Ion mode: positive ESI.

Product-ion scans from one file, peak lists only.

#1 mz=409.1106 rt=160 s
409.110 100.00

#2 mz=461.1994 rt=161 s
461.199 100.00

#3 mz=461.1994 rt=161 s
82.952 9.00
96.940 19.63
96.946 23.72
219.915 8.62
291.091 10.53
296.204 9.93
333.079 30.20
410.050 9.28
461.199 100.00

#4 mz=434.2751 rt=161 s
434.275 100.00

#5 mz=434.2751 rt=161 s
58.053 39.67
68.102 38.62
96.940 83.84
96.946 55.66
122.159 54.20
149.060 63.28
177.055 100.00
185.115 46.09
209.153 79.98
361.054 41.46
434.278 70.21

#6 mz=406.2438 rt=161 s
406.244 100.00

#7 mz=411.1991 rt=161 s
410.203 1.12
411.199 100.00

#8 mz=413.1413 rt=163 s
413.141 100.00

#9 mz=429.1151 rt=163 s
429.115 100.00

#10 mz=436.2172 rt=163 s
436.217 100.00

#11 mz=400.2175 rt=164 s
400.217 100.00

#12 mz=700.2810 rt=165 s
700.280 100.00

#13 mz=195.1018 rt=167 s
195.102 100.00

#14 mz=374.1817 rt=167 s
374.182 100.00

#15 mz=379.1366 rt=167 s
379.137 100.00

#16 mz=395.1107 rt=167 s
395.111 100.00

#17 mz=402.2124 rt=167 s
402.213 100.00

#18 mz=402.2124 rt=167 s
50.906 20.64
62.909 23.38
96.943 45.73
132.040 20.96
137.060 72.85
165.153 23.35
309.252 21.18
355.002 23.01
402.210 100.00

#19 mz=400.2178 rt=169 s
400.218 100.00

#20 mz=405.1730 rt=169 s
405.173 100.00

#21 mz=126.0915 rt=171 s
126.091 100.00

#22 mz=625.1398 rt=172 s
625.140 100.00

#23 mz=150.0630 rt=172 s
147.056 9.57
150.063 100.00

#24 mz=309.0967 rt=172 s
309.096 100.00

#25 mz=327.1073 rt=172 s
327.107 100.00

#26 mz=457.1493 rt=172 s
457.149 100.00

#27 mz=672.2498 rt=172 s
672.249 100.00

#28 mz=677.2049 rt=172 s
677.204 100.00

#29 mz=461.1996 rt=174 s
461.200 100.00

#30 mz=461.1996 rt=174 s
75.970 6.02
86.967 6.04
96.945 12.14
99.944 6.09
125.120 5.54
193.244 6.45
247.922 5.91
324.866 6.62
333.077 10.39
365.273 6.49
461.199 100.00

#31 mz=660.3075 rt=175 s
660.308 100.00

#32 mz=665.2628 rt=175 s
665.263 100.00

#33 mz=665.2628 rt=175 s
96.943 100.00
136.078 55.57
479.965 57.28
503.205 96.58
511.364 57.18
647.883 61.23
665.259 83.69

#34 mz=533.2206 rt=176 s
533.220 100.00

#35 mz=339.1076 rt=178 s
339.108 100.00

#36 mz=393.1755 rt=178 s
393.175 100.00

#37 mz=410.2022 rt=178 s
410.202 100.00

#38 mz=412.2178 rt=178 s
412.218 100.00

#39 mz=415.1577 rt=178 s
415.158 100.00

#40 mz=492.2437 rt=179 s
492.243 100.00

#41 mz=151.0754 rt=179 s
151.075 100.00

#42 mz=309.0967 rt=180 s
309.096 100.00

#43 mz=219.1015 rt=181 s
217.107 1.81
219.102 100.00

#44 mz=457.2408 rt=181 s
457.241 100.00

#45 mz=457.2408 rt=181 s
51.060 12.78
96.943 26.37
110.924 16.09
131.049 26.88
147.044 100.00
346.376 15.38
359.755 14.53
419.728 16.99
457.241 80.37

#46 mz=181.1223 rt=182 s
181.122 100.00

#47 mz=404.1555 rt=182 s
404.155 100.00

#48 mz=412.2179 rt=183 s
412.217 100.00

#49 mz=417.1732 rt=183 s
417.173 100.00

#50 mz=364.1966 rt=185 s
364.197 100.00

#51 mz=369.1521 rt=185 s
369.152 100.00

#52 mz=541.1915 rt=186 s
541.192 100.00

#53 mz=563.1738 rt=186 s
563.174 100.00

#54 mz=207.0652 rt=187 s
207.065 100.00

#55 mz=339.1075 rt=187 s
339.107 100.00

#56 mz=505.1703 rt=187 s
505.170 100.00

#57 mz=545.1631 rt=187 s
545.163 100.00

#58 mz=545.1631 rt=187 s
60.571 3.22
60.574 5.29
75.352 2.69
96.942 6.76
109.491 2.91
125.412 3.10
136.442 3.66
141.811 2.81
190.334 3.08
379.100 11.17
545.163 100.00

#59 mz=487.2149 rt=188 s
487.215 100.00

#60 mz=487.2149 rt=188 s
96.943 12.14
106.883 6.52
177.054 12.67
227.051 7.60
354.736 6.20
430.965 7.53
466.075 6.70
487.216 100.00
